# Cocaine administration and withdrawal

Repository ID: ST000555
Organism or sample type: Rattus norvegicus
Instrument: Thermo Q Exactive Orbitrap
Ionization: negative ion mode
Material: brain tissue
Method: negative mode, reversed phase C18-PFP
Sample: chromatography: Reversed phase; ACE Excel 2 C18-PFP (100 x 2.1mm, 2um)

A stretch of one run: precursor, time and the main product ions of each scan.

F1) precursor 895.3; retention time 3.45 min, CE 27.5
788.7/5.9
829.6/8.6
850.2/21.8
856.2/24.8
862.0/5.2
865.1/93.3
866.0/5.9
871.2/85.6
872.0/42.0
873.1/7.8
877.0/12.7
880.0/100.0
881.0/19.1
885.2/5.1

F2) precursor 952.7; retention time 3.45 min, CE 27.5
730.5/5.8
898.2/5.1
907.2/22.9
908.1/5.6
913.2/24.8
914.0/9.1
919.2/9.5
922.2/73.1
923.1/23.5
928.2/98.4
929.1/27.0
934.1/11.4
937.2/100.0
938.0/12.8

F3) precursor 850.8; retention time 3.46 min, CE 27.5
739.6/100.0
740.5/9.9

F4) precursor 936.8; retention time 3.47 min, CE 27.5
539.4/6.6
619.3/3.6
637.1/3.0
824.2/3.0
891.2/3.3
905.8/100.0
913.2/5.1
914.2/3.0
917.2/7.8
918.2/5.8
919.0/4.5
919.9/6.2
926.3/30.5
927.0/4.4

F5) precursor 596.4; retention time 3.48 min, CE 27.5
521.7/2.2
566.4/8.4
567.0/6.4
570.5/9.0
576.5/100.0
577.4/2.0
580.6/34.0
586.3/31.8

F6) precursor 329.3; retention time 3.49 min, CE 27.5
253.2/6.6
254.2/3.5
267.2/3.5
271.2/100.0
272.3/16.4
285.2/3.7
311.2/35.6
312.1/11.1

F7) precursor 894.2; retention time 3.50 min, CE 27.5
783.1/100.0
784.0/29.0
841.0/2.3
850.0/7.7
855.8/6.8
862.1/2.8
864.9/31.6
871.0/25.0
872.2/7.6
873.1/3.6
876.8/6.8
879.9/25.8

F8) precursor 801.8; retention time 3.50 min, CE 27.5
724.0/2.2
756.4/4.0
757.4/4.0
770.7/2.3
783.4/4.8
784.2/8.5
792.7/100.0
793.5/10.5

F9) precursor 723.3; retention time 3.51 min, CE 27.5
689.7/3.2
696.8/7.1
703.5/12.1
707.8/100.0
711.9/6.0
712.6/2.5

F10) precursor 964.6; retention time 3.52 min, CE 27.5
689.1/2.6
717.2/11.9
937.8/7.1
938.5/19.4
943.7/100.0
944.4/50.0
946.7/3.0
947.4/4.0
949.4/21.8
950.1/49.4
952.4/5.7
953.1/10.9

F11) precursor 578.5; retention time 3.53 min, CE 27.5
459.5/2.5
473.7/6.7
477.7/7.2
483.8/20.8
562.6/14.2
566.1/100.0
567.2/4.0
569.5/13.5

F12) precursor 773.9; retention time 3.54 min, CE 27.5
717.0/3.5
726.2/4.0
754.3/18.8
758.6/100.0
760.6/3.3
763.0/6.2

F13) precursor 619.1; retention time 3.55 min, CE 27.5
467.8/2.5
473.9/2.2
477.8/4.7
483.9/8.6
586.1/2.3
592.5/2.9
600.0/2.2
603.3/17.0
606.7/100.0
607.6/6.0
610.1/5.6

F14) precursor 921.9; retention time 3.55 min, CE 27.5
442.1/21.7
811.6/91.5
812.5/42.9
820.5/36.2
821.1/42.8
822.0/8.8
827.5/5.8
844.0/7.8
890.7/10.4
903.8/100.0
904.6/57.5
905.5/24.7
912.6/79.9
913.5/6.1

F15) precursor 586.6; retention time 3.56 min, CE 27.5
366.9/15.4
367.9/2.2
496.9/2.1
542.3/10.7
553.3/26.2
555.5/3.2
568.4/3.2
570.9/100.0
571.6/41.1
575.7/99.6

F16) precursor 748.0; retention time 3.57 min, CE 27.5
516.8/8.0
689.1/14.0
692.9/10.5
699.0/6.8
703.5/85.0
704.4/8.3
710.1/18.8
711.0/8.1
714.0/18.4
714.7/100.0
728.1/7.8
732.4/91.8
733.1/14.3
736.9/44.9

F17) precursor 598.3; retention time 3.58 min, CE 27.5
472.0/5.9
516.7/40.3
517.5/14.4
559.3/6.6
562.6/87.6
566.7/11.9
567.3/7.0
568.3/5.9
571.6/48.1
577.8/5.5
580.7/5.6
582.5/12.7
585.8/100.0
589.2/58.0

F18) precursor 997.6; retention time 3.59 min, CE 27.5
708.9/2.8
766.5/3.8
952.7/5.4
953.3/3.3
966.9/3.3
971.3/6.7
976.5/33.7
977.2/100.0
978.4/3.8
979.4/3.1
981.8/6.5
982.8/63.2
983.8/5.2
985.6/4.3

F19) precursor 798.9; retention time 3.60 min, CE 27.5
516.9/3.9
708.7/4.3
749.8/4.0
753.7/3.0
754.4/65.2
760.9/12.3
764.7/12.6
765.4/100.0
775.5/12.2
776.6/5.7
783.3/28.9
784.3/2.4
786.9/3.5
787.7/19.2

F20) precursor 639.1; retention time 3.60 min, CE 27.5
507.8/7.5
516.9/48.3
526.7/14.3
594.6/7.3
600.1/6.9
603.4/100.0
608.5/14.5
610.4/6.1
611.8/72.9
618.2/5.7
624.3/15.8
626.5/94.2
627.4/15.0
630.1/36.8

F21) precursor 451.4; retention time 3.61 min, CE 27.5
225.2/100.0
226.1/10.5
309.3/2.5
333.3/2.6
351.4/2.7
367.2/14.4
368.3/2.4
433.3/50.5
434.3/13.5

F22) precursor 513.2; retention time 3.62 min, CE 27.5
451.4/100.0
470.2/3.0
494.3/4.0
495.3/5.6
496.2/2.4

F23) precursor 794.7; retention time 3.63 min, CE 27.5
717.2/5.3
742.4/11.2
743.6/5.0
776.4/12.3
777.2/17.2
785.4/94.4
786.0/100.0

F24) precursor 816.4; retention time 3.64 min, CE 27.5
456.2/24.7
492.1/30.6
753.2/14.3
757.3/23.1
771.4/11.6
774.6/12.8
779.7/17.1
791.8/12.8
796.1/38.0
797.0/17.2
800.7/100.0
803.3/13.5
805.3/51.0
807.5/53.1

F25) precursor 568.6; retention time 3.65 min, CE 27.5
366.8/3.2
535.5/2.8
550.0/2.9
553.1/4.5
557.0/4.6
557.6/100.0
558.6/2.5

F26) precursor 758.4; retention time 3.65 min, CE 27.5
689.4/19.9
717.7/41.0
721.8/22.6
727.8/61.0
728.5/18.8
732.3/18.5
733.8/62.4
737.7/51.5
738.4/15.4
742.4/100.0
743.4/52.3
744.2/21.3
746.4/32.4
748.3/90.0

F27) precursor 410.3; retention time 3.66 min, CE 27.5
128.0/32.8
146.1/3.0
219.2/10.0
263.1/57.0
264.2/7.8
281.1/57.1
282.2/6.9
329.3/2.7
331.3/5.1
348.2/5.1
366.3/3.8
367.3/4.7
392.2/100.0
393.2/15.3

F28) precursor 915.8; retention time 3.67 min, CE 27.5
871.4/4.8
897.5/5.7
898.4/7.9
906.7/100.0
907.7/17.3

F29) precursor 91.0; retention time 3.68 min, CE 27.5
58.9/3.9
71.0/8.7
89.0/2.8
90.9/100.0

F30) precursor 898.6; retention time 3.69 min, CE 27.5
785.6/7.3
839.7/9.4
840.7/2.4
846.3/5.4
847.2/5.6
852.7/2.5
854.6/24.1
855.5/3.7
861.7/49.0
862.6/9.2
867.4/5.5
876.5/100.0
877.3/65.0
883.4/7.3

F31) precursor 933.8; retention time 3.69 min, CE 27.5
591.3/5.9
674.4/4.1
681.6/26.9
682.4/4.1
701.2/7.4
710.0/100.0
711.0/18.1
758.6/6.2
767.7/9.6
833.6/3.7
834.2/6.0
915.7/4.0
916.5/3.6
924.6/17.3

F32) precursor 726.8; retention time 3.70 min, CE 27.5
484.0/4.0
674.0/4.9
696.1/17.7
697.2/2.8
699.8/3.3
700.7/3.8
702.5/4.0
706.9/14.1
707.7/4.1
708.4/2.8
709.3/3.4
711.3/100.0
713.5/4.4
715.8/4.9

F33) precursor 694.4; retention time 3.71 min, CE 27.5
672.6/8.4
679.2/5.6
682.9/4.9
683.5/100.0

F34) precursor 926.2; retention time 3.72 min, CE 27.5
653.2/3.4
659.7/2.4
667.2/4.2
668.2/5.4
668.9/4.5
905.2/8.1
906.1/6.2
907.0/2.0
911.3/100.0
912.0/79.4
917.5/2.4

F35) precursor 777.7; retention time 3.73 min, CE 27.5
483.7/4.1
716.9/8.2
717.6/3.7
726.1/9.9
726.9/4.2
757.6/22.8
758.5/3.3
761.5/7.1
762.1/100.0
763.9/6.1
766.3/5.2
766.9/4.6

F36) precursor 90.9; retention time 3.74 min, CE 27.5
59.1/7.2
70.9/7.9
89.0/3.3
91.0/100.0

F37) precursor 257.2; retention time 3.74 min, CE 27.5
195.1/53.6
196.1/7.5
239.1/100.0
240.2/14.1

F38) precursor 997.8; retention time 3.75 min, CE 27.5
710.5/4.6
719.4/10.3
738.6/7.1
745.5/13.5
746.2/17.3
765.1/10.4
773.1/6.2
774.2/100.0
775.1/17.0
822.6/7.4
831.5/5.6
897.9/8.7
979.9/4.6
988.6/9.9

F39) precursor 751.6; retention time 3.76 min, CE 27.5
516.7/19.5
674.3/10.4
696.2/52.6
702.5/10.0
707.0/59.0
708.2/14.3
713.7/10.3
717.8/85.4
718.6/32.8
720.6/7.7
725.0/7.7
736.1/100.0
738.9/7.4
740.0/12.0

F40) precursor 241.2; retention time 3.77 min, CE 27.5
197.9/100.0
199.0/13.4
225.0/3.0
241.1/3.8

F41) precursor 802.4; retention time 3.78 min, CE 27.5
708.4/7.8
753.5/5.6
757.9/38.6
764.3/10.7
768.8/100.0
775.8/26.3
776.7/6.2
779.9/21.2
782.2/11.0
786.0/6.8
786.7/19.4
787.4/7.5
790.1/5.0
791.0/12.8

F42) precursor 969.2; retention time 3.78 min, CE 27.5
710.1/19.6
719.4/14.0
736.7/8.5
738.6/13.9
745.6/100.0
746.5/8.2
773.1/8.0
774.2/85.3
775.0/31.5
822.5/6.2
831.6/13.1
868.9/8.1
869.7/13.1
951.7/7.7

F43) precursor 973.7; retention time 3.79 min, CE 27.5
714.7/33.4
728.4/17.2
743.1/11.6
750.2/100.0
751.1/19.4
769.6/12.5
777.8/27.0
778.7/99.2
779.7/27.7
836.2/11.0
873.6/13.2
874.3/21.4
955.5/12.6
964.6/11.2

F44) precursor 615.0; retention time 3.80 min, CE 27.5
423.4/9.1
487.2/3.8
570.5/4.4
571.2/4.2
577.1/8.4
581.7/100.0
594.8/3.9
598.5/2.8
599.4/55.3
601.0/2.1
601.6/6.5
603.0/3.4
604.0/12.7

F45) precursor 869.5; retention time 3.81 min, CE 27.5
522.4/2.7
618.4/3.9
659.5/3.9
694.5/3.7
738.4/100.0
739.5/36.1

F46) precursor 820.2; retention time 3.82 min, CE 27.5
472.3/7.8
487.2/14.6
487.9/8.7
702.2/26.1
723.6/9.3
724.5/9.2
761.3/7.6
769.8/23.9
775.6/100.0
776.2/49.9
793.5/8.1
801.9/22.4
802.7/9.9
808.1/60.1

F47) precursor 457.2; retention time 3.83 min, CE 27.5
299.3/2.2
311.3/6.0
312.5/3.1
313.2/15.3
314.3/4.2
343.2/20.0
345.1/100.0
346.2/21.9
375.2/53.5
376.5/22.9
377.1/85.0
378.2/19.4

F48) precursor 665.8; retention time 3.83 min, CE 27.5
487.4/3.4
628.0/4.6
632.5/100.0
649.1/3.2
652.2/8.5

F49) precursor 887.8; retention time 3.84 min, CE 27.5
487.4/17.5
800.7/12.9
825.7/31.4
826.7/10.3
833.4/8.4
837.3/9.3
837.9/19.9
843.3/100.0
844.3/22.4
865.7/15.3
869.2/9.0
870.1/31.2
871.7/9.3
875.8/44.9

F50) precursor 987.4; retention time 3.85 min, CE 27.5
728.6/33.6
756.7/26.9
757.6/11.3
764.2/100.0
765.1/13.0
792.3/72.1
793.1/61.1
850.3/17.8
876.2/41.3
887.7/20.5
910.1/12.0
956.7/7.5
969.9/11.5
978.4/7.0

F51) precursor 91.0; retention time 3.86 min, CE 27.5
58.9/3.7
71.0/5.2
88.9/4.6
90.9/100.0

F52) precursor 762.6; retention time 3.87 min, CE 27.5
731.8/4.9
735.0/4.6
736.1/10.1
736.9/8.4
737.8/3.2
739.4/19.5
740.0/16.5
742.3/4.8
742.9/12.5
744.0/44.2
746.0/4.4
747.2/100.0
750.4/21.6
751.4/34.3

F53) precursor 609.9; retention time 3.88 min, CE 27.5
316.9/6.5
585.5/6.6
588.0/20.8
590.1/10.4
591.4/33.3
592.6/7.0
593.5/14.6
594.2/100.0
595.0/35.6
596.6/93.7
597.3/38.4
597.9/31.1
598.9/14.3
600.1/43.5

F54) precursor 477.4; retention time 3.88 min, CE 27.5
314.0/3.1
343.3/3.0
391.4/100.0
392.3/20.4
415.3/78.8
416.4/16.4
433.3/2.5
458.7/4.8
459.4/45.8
460.4/14.9

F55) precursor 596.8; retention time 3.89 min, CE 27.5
423.4/7.4
545.0/3.1
552.9/3.1
556.2/3.2
563.4/5.8
566.8/2.1
569.3/2.1
573.8/7.3
577.8/6.8
578.5/22.6
580.5/6.9
581.6/11.1
584.9/31.9
585.9/100.0

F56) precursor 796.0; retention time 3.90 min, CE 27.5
727.0/25.3
741.5/19.3
755.5/58.0
759.5/31.5
765.6/98.2
769.6/21.6
771.5/59.2
774.1/24.6
775.8/53.8
780.0/98.7
781.2/69.6
782.0/21.8
783.8/16.2
786.1/100.0

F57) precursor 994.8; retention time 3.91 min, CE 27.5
575.3/41.7
576.4/23.8
587.0/26.2
605.3/54.7
606.3/26.7
635.3/100.0
636.3/24.2
963.7/47.2
970.6/50.2
971.6/49.7
975.9/24.0
976.8/58.1
979.7/78.4
980.6/31.9

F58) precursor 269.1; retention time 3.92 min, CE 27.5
225.0/100.0

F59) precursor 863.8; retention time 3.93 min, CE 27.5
764.0/9.2
799.2/12.4
803.2/14.6
804.0/9.2
809.4/18.0
837.9/63.3
841.8/38.7
842.4/22.2
843.7/28.0
844.6/12.0
845.8/9.7
847.7/100.0
848.3/71.0
853.8/79.1

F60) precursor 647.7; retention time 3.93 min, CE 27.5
568.4/6.3
592.4/5.7
600.0/6.5
607.0/24.7
609.7/9.0
610.3/9.7
614.2/62.0
619.2/5.4
628.3/41.8
629.1/23.4
631.1/79.4
633.9/5.8
635.6/100.0
636.2/48.5

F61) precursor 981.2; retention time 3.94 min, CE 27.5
721.6/34.9
742.3/15.1
749.8/15.0
750.6/9.3
757.2/100.0
758.0/16.2
785.3/95.0
786.0/81.2
834.2/11.9
843.1/16.1
880.4/9.7
881.3/19.8
903.2/11.5
971.6/26.0

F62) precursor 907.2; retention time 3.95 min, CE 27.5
876.2/22.5
876.9/13.3
882.5/35.4
883.5/10.9
884.8/17.6
885.6/13.2
886.4/12.8
887.6/20.5
891.2/100.0
892.2/46.1
893.0/28.4
895.1/18.9
896.9/85.5
897.8/44.8

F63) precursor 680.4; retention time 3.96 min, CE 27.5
423.5/2.4
661.8/10.5
664.8/2.8
669.3/100.0

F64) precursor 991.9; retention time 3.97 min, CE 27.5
732.6/20.9
742.5/6.1
754.3/7.5
761.0/13.6
762.0/6.8
764.3/18.2
767.8/39.7
768.4/28.0
769.2/16.2
795.9/37.8
796.8/100.0
854.2/34.6
855.2/11.1
891.8/15.0

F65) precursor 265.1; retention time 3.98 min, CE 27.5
93.0/10.4
109.0/100.0
110.1/8.5
170.9/11.1
178.0/7.5
179.1/6.3
193.1/6.2
203.0/4.0
207.1/5.7
220.9/19.6
222.0/5.3
246.1/12.9
247.1/12.6
264.8/7.7

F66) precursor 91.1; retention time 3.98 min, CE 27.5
58.9/5.4
70.9/8.0
88.9/3.1
90.9/100.0

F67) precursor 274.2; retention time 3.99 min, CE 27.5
200.1/5.5
230.2/100.0
231.2/13.9

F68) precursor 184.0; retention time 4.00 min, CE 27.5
69.0/8.4
89.0/66.0
92.9/11.9
96.7/24.8
101.0/14.9
109.2/17.8
113.0/10.5
121.0/22.3
125.1/10.0
137.2/8.6
139.0/100.0
139.9/26.0
153.1/7.6
165.1/26.4

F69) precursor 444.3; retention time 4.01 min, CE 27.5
127.9/5.6
146.0/6.2
181.0/7.8
194.3/4.4
225.1/21.5
314.1/25.7
315.2/37.8
316.3/13.3
382.3/12.0
383.3/4.3
400.1/100.0
401.3/24.2
426.3/64.9
427.3/17.2

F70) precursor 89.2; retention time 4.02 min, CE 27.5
87.9/5.8
89.0/100.0

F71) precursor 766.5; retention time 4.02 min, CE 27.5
687.3/13.8
697.3/19.5
707.5/11.4
726.0/41.6
729.9/12.4
735.8/51.6
741.4/54.9
742.2/44.0
745.6/50.9
746.5/36.1
750.4/40.7
751.6/100.0
752.5/15.2
756.2/73.2

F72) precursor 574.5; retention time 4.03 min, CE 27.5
558.5/2.0
563.4/100.0

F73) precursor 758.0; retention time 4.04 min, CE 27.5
723.2/16.4
726.6/10.1
727.4/8.4
733.1/100.0
735.2/3.3
736.8/9.2
737.8/10.1
739.7/2.3
741.9/11.9
743.0/83.6
743.8/37.8

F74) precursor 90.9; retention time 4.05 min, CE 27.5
58.9/5.4
71.0/7.6
89.0/4.0
91.0/100.0

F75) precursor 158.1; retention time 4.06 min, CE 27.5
71.0/0.1
83.0/0.1
94.9/0.1
101.1/0.1
113.1/0.1
114.1/0.1
117.1/0.1
121.0/0.1
125.1/0.1
126.9/0.1
128.0/0.1
129.0/0.1
136.9/0.1
158.3/100.0

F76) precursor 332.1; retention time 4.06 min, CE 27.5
167.0/4.6
211.1/14.8
245.0/100.0
246.2/4.4
286.8/3.0
313.3/3.1

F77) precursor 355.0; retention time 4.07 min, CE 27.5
193.0/5.4
237.0/28.5
240.0/2.6
267.2/4.0
311.2/100.0

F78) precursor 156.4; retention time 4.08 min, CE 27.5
101.1/0.1
111.1/0.1
126.9/0.2
128.1/0.1
137.1/0.4
138.1/0.2
156.2/100.0

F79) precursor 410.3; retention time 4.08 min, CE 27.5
128.1/16.9
281.2/89.2
282.2/13.2
365.4/3.9
366.2/18.2
367.2/5.2
391.0/3.5
392.2/100.0
393.3/19.6

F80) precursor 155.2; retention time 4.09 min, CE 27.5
82.0/0.2
91.0/0.3
99.1/0.3
111.0/3.3
112.0/0.3
113.1/0.3
115.0/0.3
124.9/1.0
126.2/0.3
137.2/3.5
138.1/0.3
155.2/100.0

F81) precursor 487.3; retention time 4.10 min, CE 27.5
167.0/18.2
324.4/8.2
332.2/4.2
357.2/4.5
369.4/6.5
387.8/4.0
411.9/9.1
413.0/13.1
442.1/10.9
442.8/4.7
443.6/8.5
468.3/10.0
469.3/100.0
470.3/13.3

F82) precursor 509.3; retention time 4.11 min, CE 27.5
389.2/31.6
390.3/8.3
447.2/2.1
473.2/11.9
474.3/4.5
491.2/100.0
492.3/27.5

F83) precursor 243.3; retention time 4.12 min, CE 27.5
78.8/100.0
225.1/2.0

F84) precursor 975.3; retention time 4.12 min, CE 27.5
487.3/100.0
567.2/33.9

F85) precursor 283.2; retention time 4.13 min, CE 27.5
221.1/100.0
222.2/15.2
265.1/67.1
266.2/10.4

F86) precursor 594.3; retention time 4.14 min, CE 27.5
496.3/59.2
497.4/15.6
514.2/34.0
515.4/10.8
528.3/4.0
576.2/100.0
577.3/29.9

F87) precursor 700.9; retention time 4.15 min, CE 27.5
676.0/48.6
676.6/9.8
680.1/8.8
686.1/100.0
686.9/7.3
690.4/2.7

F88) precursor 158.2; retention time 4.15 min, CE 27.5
94.9/0.5
110.9/0.6
112.0/3.1
113.0/3.8
114.9/2.7
139.0/1.6
140.0/1.2
141.2/1.4
158.1/100.0

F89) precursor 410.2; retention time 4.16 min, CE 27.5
128.0/17.6
128.9/2.4
281.2/92.9
282.3/7.9
305.1/2.5
365.3/5.7
366.3/14.2
367.2/3.8
391.1/4.6
392.2/100.0
393.2/22.4

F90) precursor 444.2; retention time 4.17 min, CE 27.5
127.9/34.4
146.0/27.7
253.3/3.2
271.2/18.4
272.3/3.1
314.1/17.8
315.1/61.1
316.2/5.2
354.2/7.9
382.2/5.6
400.3/58.7
401.4/6.6
426.1/100.0
427.2/15.0

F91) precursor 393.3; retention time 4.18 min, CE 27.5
313.3/100.0
314.3/17.9
